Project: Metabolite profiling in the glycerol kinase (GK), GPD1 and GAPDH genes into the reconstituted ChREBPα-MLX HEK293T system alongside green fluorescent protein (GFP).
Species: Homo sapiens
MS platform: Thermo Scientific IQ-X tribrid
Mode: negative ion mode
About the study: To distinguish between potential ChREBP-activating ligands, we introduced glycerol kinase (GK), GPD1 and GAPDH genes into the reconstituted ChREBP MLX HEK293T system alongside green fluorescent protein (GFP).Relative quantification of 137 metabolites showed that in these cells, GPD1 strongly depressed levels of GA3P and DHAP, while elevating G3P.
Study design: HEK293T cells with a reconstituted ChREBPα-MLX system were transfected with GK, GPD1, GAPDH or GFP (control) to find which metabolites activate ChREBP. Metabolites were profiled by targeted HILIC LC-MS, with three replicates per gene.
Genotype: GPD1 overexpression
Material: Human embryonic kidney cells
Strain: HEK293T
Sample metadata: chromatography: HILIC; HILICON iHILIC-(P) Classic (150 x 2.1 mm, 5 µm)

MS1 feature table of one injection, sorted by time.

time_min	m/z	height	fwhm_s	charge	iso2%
5.62	301.140	2.3e4	9	-	-
5.62	275.104	2.2e4	9	-	-
5.62	233.924	1.8e4	32	-	-
5.62	90.936	1.7e4	9	-	-
5.65	116.072	2.0e5	11	-	-
5.65	278.124	1.8e5	11	1	-
5.65	244.094	1.1e5	9	1	-
5.65	96.922	7.1e4	9	-	-
5.65	158.082	5.6e4	11	-	-
5.65	103.999	5.4e4	7	-	-
5.65	132.946	4.9e4	22	-	-
5.65	174.947	2.7e4	29	-	-
5.65	187.019	2.4e4	11	-	-
5.65	314.101	2.3e4	11	-	-
5.65	99.045	2.2e4	12	-	-
5.65	171.006	1.9e4	11	-	-
5.65	134.943	1.8e4	23	-	-
5.65	163.840	1.6e4	14	-	-
5.67	269.054	2.4e5	8	1	33
5.67	188.093	8.7e4	12	-	-
5.67	141.067	6.2e4	15	-	-
5.67	143.046	4.2e4	8	-	-
5.67	263.088	1.5e4	8	-	-
5.70	137.036	1.3e5	14	1	-
5.70	283.068	6.7e4	9	-	-
5.70	221.093	5.0e4	9	-	-
5.70	211.109	2.6e4	25	-	-
5.70	363.141	2.1e4	8	-	-
5.70	330.096	1.9e4	14	-	-
5.72	109.041	2.7e4	15	-	-
5.72	319.045	2.4e4	9	-	-
5.75	128.892	6.5e4	12	1	96
5.75	132.886	2.7e4	12	-	-
5.78	215.067	1.8e5	8	1	-
5.80	219.014	2.2e4	12	-	-
5.83	237.024	1.5e5	12	-	-
5.83	151.061	1.3e5	12	1	-
5.83	236.028	3.9e4	12	-	-
5.83	182.057	2.7e4	13	-	-
5.83	70.946	1.7e4	19	-	-
